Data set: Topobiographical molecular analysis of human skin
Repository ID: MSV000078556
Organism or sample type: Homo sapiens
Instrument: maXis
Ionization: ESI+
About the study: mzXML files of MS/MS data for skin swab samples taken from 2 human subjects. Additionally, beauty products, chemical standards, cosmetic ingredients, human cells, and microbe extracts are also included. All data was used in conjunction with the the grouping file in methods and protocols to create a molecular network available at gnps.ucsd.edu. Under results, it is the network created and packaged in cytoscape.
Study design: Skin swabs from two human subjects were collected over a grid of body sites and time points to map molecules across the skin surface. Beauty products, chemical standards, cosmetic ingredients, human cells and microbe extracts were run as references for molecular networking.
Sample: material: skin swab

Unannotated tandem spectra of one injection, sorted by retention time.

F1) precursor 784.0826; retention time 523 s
dominant [> 33 %]: 780.5876, 781.0939, 781.5901. intermediate [8–33 %]: 115.1094, 117.0927, 173.1524, 175.1357, 212.1185, 232.1986, 298.7451, 365.1424, 781.7448, 782.1008. minor [≤ 8 %]: 214.1474, 233.1736, 327.0119, 337.0988, 338.1021, 340.3064, 349.2770, 407.3427, 429.2881, 583.0325, 661.4504, 665.5370, 737.5092, 772.0880, 773.5948, 780.1891, 781.2856.

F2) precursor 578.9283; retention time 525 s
dominant [> 33 %]: 173.1541, 568.9332, 569.4337, 571.4140. intermediate [8–33 %]: 115.1133, 117.0911, 231.1953, 232.1935, 233.1708, 243.1737, 272.1967, 290.2363, 298.7423, 429.2809, 569.9368, 570.4408, 571.9121, 576.4391, 576.9523. minor [≤ 8 %]: 159.1366, 214.1531, 241.1960, 269.7169, 270.2238, 330.2411, 356.7872, 415.3318, 572.4096.

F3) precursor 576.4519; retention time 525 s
dominant [> 33 %]: 173.1521, 568.9336, 569.4339, 569.9358. intermediate [8–33 %]: 115.0767, 115.1113, 116.1162, 117.0899, 175.1321, 214.1532, 231.1960, 233.1735, 251.1806, 269.7248, 289.2425, 298.7418, 328.7607, 356.7812, 570.4389, 571.4103, 572.4166. minor [≤ 8 %]: 327.7627, 405.3170.

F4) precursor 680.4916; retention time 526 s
dominant [> 33 %]: 495.2661, 663.4549, 664.4565. intermediate [8–33 %]: 199.1427, 200.1709, 227.2029, 231.1909, 265.1725, 267.1640, 274.2063, 284.1918, 307.1007, 327.0796, 328.0768, 337.1054, 363.1714, 365.1347, 366.1413, 383.1411, 384.1443, 389.2469, 417.2898, 431.2124, 439.2020, 440.2081, 447.3333, 607.3867, 654.9014, 665.4570, 666.4555, 677.1740. minor [≤ 8 %]: 165.1718, 257.9733, 311.2860, 325.1236, 360.2297.

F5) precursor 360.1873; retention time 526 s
dominant [> 33 %]: 163.0758. intermediate [8–33 %]: 105.0330, 107.9680. minor [≤ 8 %]: 164.0789, 233.0082.

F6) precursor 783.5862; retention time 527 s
dominant [> 33 %]: 780.5955, 781.0976, 781.5898. intermediate [8–33 %]: 99.0796, 115.1127, 117.0912, 173.1539, 175.1302, 231.1969, 365.1371, 366.1398, 371.2394, 772.0726, 773.0846. minor [≤ 8 %]: 116.0798, 149.0951, 192.9408, 233.1714, 256.2327, 262.9819, 289.2414, 317.0404, 327.7673, 338.1204, 445.3339, 473.8702, 679.4669, 776.9437, 779.0566, 780.0409, 781.4538.

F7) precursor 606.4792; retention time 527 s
dominant [> 33 %]: 115.1116, 117.0903, 133.0972, 135.0816, 173.1551, 174.1518, 175.1308, 185.1371, 227.2012, 231.1959, 237.0956, 241.1956, 252.2069, 269.7164, 270.2143, 368.3347, 387.3037, 444.3275, 447.2912, 485.3806, 501.8754, 521.3143, 524.4557, 542.8074, 543.2985, 545.7527, 577.9024, 591.8651, 597.9504, 598.1599, 598.4537, 598.9500, 599.4557, 600.4308, 601.4368, 603.9455.

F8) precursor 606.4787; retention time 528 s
dominant [> 33 %]: 173.1530, 597.9528, 598.4588, 600.4301. intermediate [8–33 %]: 115.1105, 117.0922, 141.1208, 214.1493, 231.1935, 240.7247, 241.1907, 244.1795, 270.2162, 272.1950, 327.7672, 350.9844, 357.2863, 366.2847, 405.3227, 429.2765, 452.8416, 481.4044, 482.3689, 483.3475, 494.8495, 598.9537, 600.9429, 603.3494, 603.9290.

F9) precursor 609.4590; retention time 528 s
dominant [> 33 %]: 173.1547, 597.9570, 600.4341, 606.4700, 606.9705, 607.4707. intermediate [8–33 %]: 115.1108, 117.0921, 134.0876, 174.1558, 175.1327, 231.1945, 241.2093, 243.1758, 269.7165, 270.7308, 272.2005, 299.7458, 303.2185, 385.7909, 389.2428, 526.4381, 529.3957, 565.9730, 598.4548, 598.9635, 600.2086, 600.9262, 601.4392, 605.1088, 606.7581.

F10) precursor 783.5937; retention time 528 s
dominant [> 33 %]: 780.5967, 781.0924, 781.5918. intermediate [8–33 %]: 115.1109, 117.0917, 173.1522, 231.2013, 233.1740, 291.2167, 365.1381, 366.1356, 772.6053. minor [≤ 8 %]: 101.0616, 101.0976, 159.1491, 174.1559, 327.7556, 424.3329, 433.7259, 487.3226, 534.7592, 772.0738, 773.0891, 776.5502, 780.4388, 780.7799.

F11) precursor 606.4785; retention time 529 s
dominant [> 33 %]: 597.9549, 598.4564. intermediate [8–33 %]: 115.1115, 117.0922, 173.1537, 231.1946, 233.1747, 269.7268, 289.2354, 298.7390, 301.2140, 365.1315, 429.2946, 529.4081, 598.9627, 599.4537, 599.5465, 600.4292, 600.9347, 604.5142. minor [≤ 8 %]: 175.1326, 347.2835, 598.6559.

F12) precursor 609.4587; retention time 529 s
dominant [> 33 %]: 597.9503, 598.4559, 606.4676, 606.9708, 607.4693. intermediate [8–33 %]: 115.1136, 117.0931, 173.1540, 231.1938, 233.1716, 269.7207, 298.7395, 299.2383, 301.2260, 327.7583, 529.4087, 598.9585, 600.4324, 600.9330, 601.4390. minor [≤ 8 %]: 174.1542, 243.1778, 291.2179, 367.2769, 386.8109, 415.3304, 463.3563, 527.2762, 601.7147.

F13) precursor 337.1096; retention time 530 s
dominant [> 33 %]: 275.0794, 284.3024, 335.1767.

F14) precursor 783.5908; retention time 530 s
dominant [> 33 %]: 780.5966, 781.0970, 781.6013. intermediate [8–33 %]: 115.1122, 173.1516, 233.1759, 356.7740, 365.1371. minor [≤ 8 %]: 115.0774, 117.0907, 269.7166, 299.2367, 311.2124, 329.2303, 331.2029, 349.2601, 366.1375, 368.0220, 369.2702, 371.2270, 389.2524, 611.4196, 621.4200, 679.4437, 720.3901, 772.0822, 772.5908, 775.4982, 780.6901, 781.5175.

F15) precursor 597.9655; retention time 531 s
dominant [> 33 %]: 115.1119, 173.1538, 233.1759, 269.7183. intermediate [8–33 %]: 116.1148, 117.0915, 129.9848, 141.1140, 174.1548, 175.1393, 214.1536, 231.1954, 241.2008, 243.1721, 250.2071, 251.1953, 270.2225, 272.1977, 275.2204, 289.2377, 291.2186, 298.7415, 299.7391, 301.2162, 327.7611, 328.2577, 330.2452, 356.7800, 357.2825, 359.2658, 405.3274, 463.3618, 501.3413. minor [≤ 8 %]: 386.3029, 521.4255.

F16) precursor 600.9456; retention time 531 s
dominant [> 33 %]: 173.1533, 175.1323, 231.1970, 233.1741, 597.9556, 598.4549, 598.9581. intermediate [8–33 %]: 115.0710, 115.1119, 117.0912, 141.1151, 174.1570, 185.1328, 214.1575, 232.1990, 234.1784, 243.1768, 249.2104, 251.1862, 269.7208, 270.2176, 272.1980, 289.2366, 298.7380, 299.2387, 307.2441, 327.7579, 328.2645, 347.2771, 357.7888, 359.2622, 367.2787, 388.2748, 447.3071, 524.4485, 543.3932.

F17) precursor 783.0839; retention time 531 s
dominant [> 33 %]: 780.5942, 781.0960, 783.0735. intermediate [8–33 %]: 115.1120, 117.0914, 173.1547, 175.1330, 227.2018, 231.1916, 365.1345, 366.1360, 772.0765, 780.5106, 780.9048. minor [≤ 8 %]: 108.0870, 116.1141, 159.1341, 175.1674, 214.1620, 217.1897, 265.9566, 330.2376, 387.2675, 511.3893, 600.4476, 772.5632, 772.6110, 776.0632, 779.5550, 779.9482, 780.2782, 780.6662.

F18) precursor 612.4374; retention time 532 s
dominant [> 33 %]: 608.9453, 609.4484, 609.9487. intermediate [8–33 %]: 173.1540, 600.9352, 610.4497. minor [≤ 8 %]: 115.1116, 185.1339, 214.1544, 231.1963, 233.1749, 243.1773, 272.1965, 289.2393, 301.2166, 301.7196, 330.2386, 371.2390, 387.2713, 427.2975, 429.2851, 529.4130, 600.4337, 601.4377.

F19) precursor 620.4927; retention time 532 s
dominant [> 33 %]: 620.4879. intermediate [8–33 %]: 173.1531, 482.3635, 608.4249, 616.9428, 617.4324, 617.9343, 618.6729, 618.8992. minor [≤ 8 %]: 117.0953, 197.0721, 247.0566, 279.1204, 297.2798, 326.3473, 345.2611, 348.1746, 364.8900, 365.1410, 367.8163, 389.1530, 425.2184, 447.2537, 481.8587, 545.3909, 574.4621, 609.5042, 611.3511, 611.9636, 612.4815, 617.8247, 618.4833, 618.9373.

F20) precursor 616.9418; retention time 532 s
dominant [> 33 %]: 616.9327. intermediate [8–33 %]: 115.1137, 213.2059, 269.7173, 280.1810, 414.8487, 608.4192, 608.9205, 609.4208, 611.1840, 611.9688, 612.9232, 613.5062. minor [≤ 8 %]: 117.0931, 141.1635, 173.1564, 268.2018, 278.2210, 281.2436, 289.2382, 297.2558, 328.7653, 361.9413, 365.1296, 368.2740, 399.8104, 423.1915, 425.7966, 435.9278, 544.0129, 556.2956, 598.4667, 609.9166, 613.4360.

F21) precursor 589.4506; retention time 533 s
dominant [> 33 %]: 115.1130, 173.1539, 175.1343, 231.1965, 233.1772, 291.2176. intermediate [8–33 %]: 115.0749, 116.1163, 117.0916, 134.0947, 157.1231, 174.1597, 203.1646, 232.1923, 234.1750, 261.7103, 289.2383, 290.2638, 337.1069, 347.2812, 349.2590, 350.2645, 365.1286, 407.3003, 408.3055, 420.8595, 424.8169, 465.3440, 523.3816, 524.3818, 581.4283, 582.4251, 586.9108, 587.4175, 587.7468, 587.9077.

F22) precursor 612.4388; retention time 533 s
dominant [> 33 %]: 608.9478, 609.4495, 609.9491. intermediate [8–33 %]: 173.1538, 214.1542, 600.4339, 600.9319, 601.4321, 610.4512. minor [≤ 8 %]: 115.1119, 117.0923, 185.1376, 231.1956, 233.1764, 243.1779, 272.1976, 301.2170, 330.2387, 359.2603, 369.2676, 387.2721, 429.2812, 485.3389, 530.4133, 601.9432, 602.4449, 609.1646.

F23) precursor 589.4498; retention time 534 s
dominant [> 33 %]: 115.1125, 173.1543, 175.1342, 231.1965, 586.9124. intermediate [8–33 %]: 115.0796, 117.0903, 174.1594, 175.1572, 176.1343, 177.1452, 203.1606, 232.1817, 233.1755, 247.2182, 261.2013, 267.2682, 290.2095, 290.2366, 291.2185, 291.7118, 292.2202, 337.1027, 349.2526, 365.1273, 407.2930, 408.3147, 465.3458, 523.3818, 541.3520, 541.4100, 580.4341, 586.4159, 587.4139, 587.7423, 587.9055.

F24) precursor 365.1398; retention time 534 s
dominant [> 33 %]: 365.1373. minor [≤ 8 %]: 107.9714, 123.1392.

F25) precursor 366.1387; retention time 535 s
dominant [> 33 %]: 366.1400. intermediate [8–33 %]: 219.1750, 230.9372, 233.2330.

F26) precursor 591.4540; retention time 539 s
dominant [> 33 %]: 135.0771, 173.1528, 199.1397, 231.1860, 233.1811, 234.1783, 240.8515, 252.0209, 289.1977, 298.7453, 299.2403, 320.9359, 323.2921, 338.1024, 342.2607, 361.8506, 365.1251, 389.8515, 405.3192, 430.8907, 451.2317, 467.8268, 476.7922, 571.4735, 573.4688, 587.8965, 588.1014, 589.3888.

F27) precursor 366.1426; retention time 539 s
dominant [> 33 %]: 366.1394. intermediate [8–33 %]: 178.1150, 203.8898, 213.1421, 243.1018, 244.0897, 321.1853.

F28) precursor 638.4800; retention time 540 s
dominant [> 33 %]: 626.9764, 635.4875, 635.9922, 636.4951. intermediate [8–33 %]: 115.1136, 117.0889, 141.0360, 173.1520, 175.1356, 231.1961, 243.0968, 405.3195, 505.3500, 627.7009, 627.9814, 628.4737, 629.4496, 636.0701, 636.4379. minor [≤ 8 %]: 108.0850, 123.0818, 176.1344, 269.7198, 277.9128, 301.2133, 325.1956, 330.8415, 359.7584, 543.9018, 599.9562, 629.0914, 629.3707.

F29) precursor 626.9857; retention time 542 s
dominant [> 33 %]: 626.9765. intermediate [8–33 %]: 115.1120, 117.0908, 173.1556, 174.1572, 175.1345, 214.1574, 231.1935, 232.2097, 233.1742, 243.1751, 250.2023, 269.7199, 289.2332, 307.2457, 327.7618, 328.2599, 330.2377, 336.7656, 337.7770, 356.7831, 405.3150, 521.3918, 625.1216, 625.4608, 625.4797. minor [≤ 8 %]: 129.9894, 261.2022, 270.2237, 290.2442, 347.2787, 357.2796, 365.7715, 413.3840, 624.3940, 624.7932.

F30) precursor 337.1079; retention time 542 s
dominant [> 33 %]: 337.1038. intermediate [8–33 %]: 153.1178, 184.8938. minor [≤ 8 %]: 148.9714, 158.9611, 196.9772, 256.9908.

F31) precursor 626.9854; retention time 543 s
dominant [> 33 %]: 117.0905, 173.1528, 231.1956, 269.7184, 327.7631. intermediate [8–33 %]: 115.1135, 176.1383, 191.1665, 203.1608, 214.1516, 232.1932, 233.1758, 234.1839, 241.1978, 243.1785, 270.2231, 272.1993, 289.2333, 291.2149, 298.7412, 299.2374, 301.2103, 307.2443, 308.2470, 309.2308, 328.2632, 347.2806, 356.7793, 357.2878, 385.7999, 386.3041, 540.4189, 596.4691, 601.4272, 625.1362, 625.4628.

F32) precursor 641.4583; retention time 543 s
dominant [> 33 %]: 637.9664, 638.4686, 638.9708. intermediate [8–33 %]: 639.4711. minor [≤ 8 %]: 115.1137, 117.0911, 173.1539, 231.1961, 243.1762, 272.1918, 289.2402, 301.2197, 301.7178, 330.2472, 431.2939, 543.3849, 629.4519, 629.9509, 630.4590, 637.4409, 638.8444.

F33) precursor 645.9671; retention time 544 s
dominant [> 33 %]: 159.1366, 232.1895, 280.1841, 328.2678, 337.1085, 457.8606, 484.3185, 626.9711, 636.9590, 637.4391, 637.9272, 638.4401, 640.9996, 641.9463, 642.4567, 642.5175, 643.4332, 643.4836, 643.7106. intermediate [8–33 %]: 268.9771, 333.2104, 339.1485, 505.9770, 541.8445, 642.6870.

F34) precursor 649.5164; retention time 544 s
dominant [> 33 %]: 649.5072. intermediate [8–33 %]: 115.1136, 337.1008, 645.9492, 646.4562, 646.9594, 647.4669. minor [≤ 8 %]: 107.9679, 171.0255, 220.0351, 231.1927, 233.1752, 251.1220, 251.1819, 269.7211, 272.6972, 280.1841, 282.3247, 313.2464, 329.1726, 330.9750, 371.9264, 385.2836, 413.3192, 454.8537, 543.7853, 575.8683, 597.2996, 621.1821, 626.9806, 635.6000, 637.9410, 638.9426, 645.4573, 647.9613.

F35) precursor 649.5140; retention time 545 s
dominant [> 33 %]: 173.1569, 289.2430, 337.1059, 637.9261, 645.9575, 646.4647, 646.9560, 647.4594. intermediate [8–33 %]: 117.0873, 189.0232, 249.2198, 257.1631, 262.0642, 285.1918, 305.8801, 311.2912, 332.0613, 337.1527, 338.2275, 350.9253, 372.1492, 415.3309, 443.8547, 470.8160, 488.5900, 547.3523, 627.4868, 629.4505, 637.4566, 641.4946, 646.7312, 647.1408.

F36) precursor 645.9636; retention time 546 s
dominant [> 33 %]: 105.0293, 117.0759, 123.1149, 173.1527, 233.1845, 244.1830, 278.2311, 299.9631, 307.0774, 309.2062, 335.2207, 337.1047, 367.2561, 375.0197, 463.2755, 465.3533, 524.6704, 627.4918, 629.9793, 637.4381, 637.9084, 640.9929, 641.4868, 641.9562, 642.0074, 642.4557, 642.8339, 642.9551, 643.0052, 643.7993, 644.1451.

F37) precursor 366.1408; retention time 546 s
dominant [> 33 %]: 366.1381. intermediate [8–33 %]: 107.9667, 159.9680, 160.1189, 167.9894, 243.1068.

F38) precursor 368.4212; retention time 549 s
dominant [> 33 %]: 368.4249. intermediate [8–33 %]: 366.1399. minor [≤ 8 %]: 107.9655, 129.9849, 134.0210, 175.9539, 184.8952, 197.9775, 245.0972, 284.8092, 317.7492, 322.3195.

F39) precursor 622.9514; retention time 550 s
dominant [> 33 %]: 173.1552, 620.4648, 620.9656, 622.9460. intermediate [8–33 %]: 107.9701, 115.1127, 117.0951, 231.1935, 233.1781, 269.7190, 298.7351, 299.2404, 414.8262, 417.8224, 418.0012, 445.3387, 454.7651, 454.8542, 487.3076, 490.2306, 526.8267, 617.4671, 618.7770, 619.5042, 620.1229, 620.3308, 621.3464. minor [≤ 8 %]: 214.1592, 347.2821, 442.2937, 476.0243, 560.7219, 618.1465.

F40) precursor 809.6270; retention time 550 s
dominant [> 33 %]: 115.1113, 117.0906, 123.9414, 161.0208, 173.1555, 337.0980, 365.1323, 557.1731, 563.3896, 570.1010, 622.4272, 639.9437, 764.8614, 805.1967. intermediate [8–33 %]: 133.0870, 157.1192, 175.1297, 176.1332, 202.1223, 233.1768, 271.9036, 273.1902, 283.2645, 292.2419, 339.2697, 349.2514, 387.1438, 569.3892, 734.6065, 801.0970, 802.5919, 807.0842, 807.9788.
